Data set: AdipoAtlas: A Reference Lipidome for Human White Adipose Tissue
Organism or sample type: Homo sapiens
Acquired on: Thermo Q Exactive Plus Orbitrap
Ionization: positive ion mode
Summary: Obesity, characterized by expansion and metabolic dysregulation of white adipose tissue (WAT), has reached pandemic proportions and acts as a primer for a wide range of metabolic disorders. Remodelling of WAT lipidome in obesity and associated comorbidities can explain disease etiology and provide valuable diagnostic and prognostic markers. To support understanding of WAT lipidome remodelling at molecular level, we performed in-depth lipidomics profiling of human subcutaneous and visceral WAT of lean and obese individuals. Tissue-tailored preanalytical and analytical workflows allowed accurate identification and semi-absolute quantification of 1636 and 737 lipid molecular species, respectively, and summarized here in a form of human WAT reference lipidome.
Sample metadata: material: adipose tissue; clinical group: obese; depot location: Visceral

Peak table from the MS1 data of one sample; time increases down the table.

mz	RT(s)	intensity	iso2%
216.093	2	5.2e5	-
214.095	2	5.7e5	-
214.023	2	2.6e5	-
185.958	3	1.2e6	-
203.032	3	8.6e5	-
151.011	3	7.0e5	-
167.000	3	6.5e5	-
203.945	3	6.4e5	-
187.957	3	5.2e5	-
249.003	3	4.4e5	-
162.006	3	4.3e5	-
184.144	3	4.1e5	-
168.998	3	2.9e5	-
257.131	3	2.4e5	-
208.026	3	2.4e5	-
214.040	3	2.1e5	-
239.944	3	2.0e5	-
243.243	3	2.0e5	-
341.872	3	1.9e5	-
184.181	3	8.6e5	-
157.170	3	8.5e5	-
183.149	3	6.8e5	-
208.181	3	3.4e5	-
205.028	3	3.4e5	-
198.951	3	3.3e5	-
199.949	3	3.0e5	-
157.083	3	2.9e5	-
245.078	3	2.8e5	-
220.167	3	2.6e5	-
324.216	3	2.5e5	-
322.258	3	1.9e5	-
152.948	4	1.0e6	-
155.118	4	6.9e5	-
154.946	4	5.3e5	-
163.098	4	1.6e6	-
413.778	4	7.7e5	-
161.082	4	4.9e5	-
415.776	4	4.5e5	-
179.092	4	4.1e5	-
411.779	4	3.9e5	-
